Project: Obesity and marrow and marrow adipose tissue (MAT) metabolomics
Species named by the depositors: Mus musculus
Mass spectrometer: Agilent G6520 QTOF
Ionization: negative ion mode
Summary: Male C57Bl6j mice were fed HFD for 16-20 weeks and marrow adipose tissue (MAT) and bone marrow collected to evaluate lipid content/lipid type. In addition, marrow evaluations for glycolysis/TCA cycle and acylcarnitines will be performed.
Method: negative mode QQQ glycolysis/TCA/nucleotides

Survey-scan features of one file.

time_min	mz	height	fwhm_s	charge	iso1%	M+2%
1.88	635.325	9.3e2	8	-	-	-
1.90	527.238	2.0e3	23	1	40	-
1.90	505.256	1.3e3	7	-	-	-
1.90	457.190	1.2e3	15	-	-	-
1.90	403.192	1.1e3	17	-	-	-
1.90	118.904	1.1e3	10	-	-	-
1.90	491.253	1.1e3	12	-	-	-
1.90	565.287	1.0e3	12	1	40	-
1.90	423.180	1.0e3	17	-	-	-
1.91	469.198	2.2e3	12	-	-	-
1.91	493.235	2.2e3	14	-	-	-
1.91	501.221	2.0e3	9	1	34	-
1.91	439.181	1.8e3	32	-	-	-
1.91	599.274	1.6e3	20	-	-	-
1.91	477.235	1.5e3	14	-	-	-
1.91	561.254	1.2e3	4	-	-	-
1.91	155.072	1.1e3	14	-	-	-
1.91	116.071	1.0e3	12	-	-	-
1.91	509.241	1.0e3	13	-	-	-
1.91	395.159	9.7e2	8	-	-	-
1.91	627.298	9.3e2	8	-	-	-
1.91	537.258	9.2e2	17	-	-	-
1.93	425.167	2.0e3	31	-	-	-
1.93	108.996	1.6e3	11	-	-	-
1.93	481.215	1.3e3	23	-	-	-
1.93	433.213	1.2e3	8	-	-	-
1.93	495.224	1.2e3	19	-	-	-
1.93	461.210	1.1e3	6	-	-	-
1.93	417.324	1.1e3	6	-	-	-
1.93	563.278	9.4e2	7	-	-	-
1.95	453.194	1.6e3	20	-	-	-
1.95	411.173	1.3e3	6	-	-	-
1.95	409.167	1.1e3	12	1	29	-
1.98	281.250	2.5e3	12	1	27	-
1.98	279.233	1.6e3	11	-	-	-
1.98	523.248	1.0e3	6	-	-	-
2.01	256.238	1.6e3	12	-	-	-
2.01	449.224	1.0e3	7	-	-	-
2.01	333.157	9.0e2	5	-	-	-
2.03	445.192	1.5e3	6	-	-	-
2.03	593.256	9.4e2	9	-	-	-
2.03	473.217	9.4e2	10	-	-	-
2.05	617.272	2.5e3	32	1	31	-
2.06	427.176	2.1e3	27	-	-	-
2.11	673.305	1.0e3	14	-	-	-
2.13	649.288	1.2e3	8	-	-	-
2.14	557.243	2.3e3	15	-	-	-
2.14	657.308	9.7e2	12	-	-	-
2.16	501.212	4.3e3	14	1	24	-
2.16	499.206	3.1e3	27	-	-	-
2.16	443.180	2.4e3	8	1	27	-
2.16	485.212	2.3e3	20	-	-	-
2.16	441.177	2.0e3	30	-	-	-
2.16	471.205	1.5e3	18	-	-	-
2.16	473.203	1.3e3	9	-	-	-
2.16	407.190	1.2e3	18	-	-	-
2.18	385.151	1.6e3	7	-	-	-
2.18	413.170	1.5e3	14	-	-	-
2.18	355.146	1.0e3	10	-	-	-
2.18	632.277	9.8e2	8	-	-	-
2.19	443.175	2.5e3	17	1	26	-
2.19	691.305	1.9e3	13	1	39	-
2.19	313.110	1.5e3	15	-	-	-
2.19	513.223	1.2e3	15	-	-	-
2.19	489.214	1.2e3	6	1	33	-
2.21	621.320	3.4e3	7	1	42	42
2.21	585.338	3.2e3	12	-	-	-
2.21	247.042	2.8e3	17	-	-	-
2.21	559.250	2.8e3	16	1	29	82
2.21	371.148	2.3e3	14	1	31	-
2.21	631.279	2.2e3	14	1	33	-
2.21	383.147	1.3e3	15	-	-	-
2.21	373.156	1.3e3	10	-	-	-
2.21	357.140	1.2e3	12	1	30	-
2.23	116.929	2.5e3	8	-	-	-
2.23	429.186	2.4e3	16	1	32	85
2.23	545.242	2.0e3	14	1	33	-
2.23	369.146	1.5e3	5	-	-	-
2.23	529.230	1.4e3	15	-	-	-
2.23	675.309	1.3e3	28	-	-	-
2.23	261.057	1.1e3	12	-	-	-
2.24	461.187	4.6e3	6	1	23	-
2.24	519.223	4.2e3	11	-	-	-
2.24	575.249	3.9e3	15	1	33	76
2.24	535.222	3.3e3	6	1	30	-
2.24	445.186	3.2e3	14	-	-	-
2.24	517.214	3.2e3	11	1	30	-
2.24	633.288	2.8e3	10	1	28	72
2.24	503.217	2.8e3	15	1	23	-
2.24	531.226	2.5e3	11	-	-	-
2.24	515.214	2.4e3	16	-	-	-
2.24	459.186	2.3e3	12	-	-	-
2.24	607.264	2.2e3	6	-	-	-
2.24	647.285	2.2e3	4	1	37	-
2.24	723.328	2.1e3	6	-	-	-
2.24	589.252	2.1e3	10	-	-	-
2.24	605.262	2.1e3	4	-	-	-
2.24	463.196	2.1e3	5	-	-	-
2.24	563.247	2.1e3	6	-	-	-
2.24	705.323	1.8e3	7	-	-	-
2.24	549.239	1.7e3	7	-	-	-
2.24	619.279	1.7e3	30	-	-	-
2.24	457.186	1.7e3	14	-	-	-
2.24	555.262	1.7e3	7	-	-	-
2.24	473.193	1.6e3	7	-	-	-
2.24	645.293	1.5e3	7	-	-	-
2.24	447.195	1.5e3	11	-	-	-
2.24	613.294	1.5e3	7	-	-	-
2.24	603.260	1.5e3	7	-	-	-
2.24	650.286	1.4e3	6	-	-	-
2.24	749.349	1.3e3	9	1	29	68
2.24	399.155	1.3e3	13	-	-	-
2.24	779.354	1.3e3	6	-	-	-
2.24	329.120	1.3e3	11	-	-	-
2.24	539.260	1.3e3	16	-	-	-
2.24	695.319	1.2e3	7	-	-	-
2.24	727.335	1.2e3	4	-	-	-
2.24	677.308	1.2e3	15	1	32	-
2.24	685.319	1.1e3	5	-	-	-
2.24	583.293	1.1e3	13	-	-	-
2.24	465.227	1.1e3	11	-	-	-
2.24	735.341	1.0e3	6	-	-	-
2.24	711.330	9.8e2	7	-	-	-
2.24	713.343	9.1e2	5	-	-	-
2.24	761.352	9.0e2	9	-	-	-
2.26	593.261	3.7e3	5	-	-	-
2.26	535.229	3.6e3	10	1	28	-
2.26	591.248	3.3e3	6	1	25	-
2.26	649.290	3.2e3	4	-	-	-
2.26	533.219	3.0e3	5	-	-	-
2.26	651.294	2.8e3	7	1	26	85
2.26	609.261	2.5e3	6	-	-	-
2.26	475.194	2.2e3	8	-	-	-
2.26	665.292	2.2e3	5	-	-	-
2.26	667.302	2.1e3	6	-	-	-
2.26	134.895	2.1e3	11	-	-	-
2.26	637.293	2.0e3	5	-	-	-
2.26	477.209	2.0e3	6	-	-	-
2.26	537.236	1.9e3	6	-	-	-
2.26	403.166	1.7e3	8	-	-	-
2.26	725.333	1.6e3	4	-	-	-
2.26	683.306	1.6e3	5	-	-	-
2.26	343.119	1.6e3	8	-	-	-
2.26	419.177	1.6e3	5	-	-	-
2.26	611.276	1.6e3	5	1	31	-
2.26	245.044	1.5e3	18	-	-	-
2.26	721.318	1.5e3	6	-	-	-
2.26	741.339	1.4e3	6	-	-	-
2.26	587.267	1.4e3	35	-	-	-
2.26	581.263	1.4e3	7	-	-	-
2.26	709.332	1.4e3	10	-	-	-
2.26	739.338	1.2e3	5	-	-	-
2.26	767.349	1.2e3	7	-	-	-
2.26	509.247	1.0e3	7	-	-	-
2.26	743.351	9.9e2	7	-	-	-
2.29	128.036	4.0e3	7	-	-	-
2.33	172.959	1.1e3	6	-	-	-
2.33	119.035	9.4e2	14	-	-	-
2.36	248.974	1.1e4	47	-	-	-
2.43	207.070	8.9e2	34	-	-	-
2.44	421.228	1.5e4	6	1	22	10
2.46	411.110	1.7e3	16	1	19	36
2.46	288.911	9.1e2	19	-	-	-
2.51	293.180	9.6e2	8	-	-	-
2.59	265.149	1.3e3	8	-	-	-
2.61	283.069	9.2e2	7	-	-	-
2.63	325.185	3.2e3	9	1	18	-
2.68	311.170	3.8e3	8	1	22	-
2.76	286.912	2.0e3	39	-	-	-
2.76	297.154	1.4e3	8	1	29	-
2.86	283.265	2.5e4	13	1	21	2
2.86	281.249	5.4e3	14	-	-	-
2.87	253.218	9.1e2	25	-	-	-
2.91	282.253	1.2e3	13	-	-	-
2.94	251.097	1.9e3	11	-	-	-
2.99	255.234	1.6e4	21	1	18	3
2.99	279.234	1.4e3	92	-	-	-
3.06	247.041	3.7e3	56	-	-	-
3.06	253.217	1.0e3	12	-	-	-
3.09	119.035	1.3e3	38	-	-	-
3.11	245.044	6.9e3	38	1	13	-
3.12	391.019	1.2e3	39	-	-	-
3.17	227.202	1.7e3	16	-	-	-
3.17	209.068	1.5e3	38	-	-	-
3.26	207.068	9.2e2	18	-	-	-
3.47	199.170	2.0e3	15	-	-	-
3.47	288.913	9.8e2	12	-	-	-
3.62	293.177	9.8e2	16	-	-	-
3.84	249.032	9.3e2	13	-	-	-
4.42	288.908	1.3e3	10	-	-	-
4.45	207.070	8.9e2	19	-	-	-
4.50	210.932	9.6e2	97	-	-	-
4.55	288.911	1.4e3	41	-	-	-
4.68	247.042	1.9e3	34	-	-	-
4.70	172.958	1.1e3	48	-	-	-
5.11	249.033	1.0e3	13	-	-	-
5.34	249.031	1.0e3	8	-	-	-
5.44	207.070	9.6e2	54	-	-	-
6.56	210.932	1.5e3	27	-	-	-
6.56	249.034	1.3e3	25	-	-	-
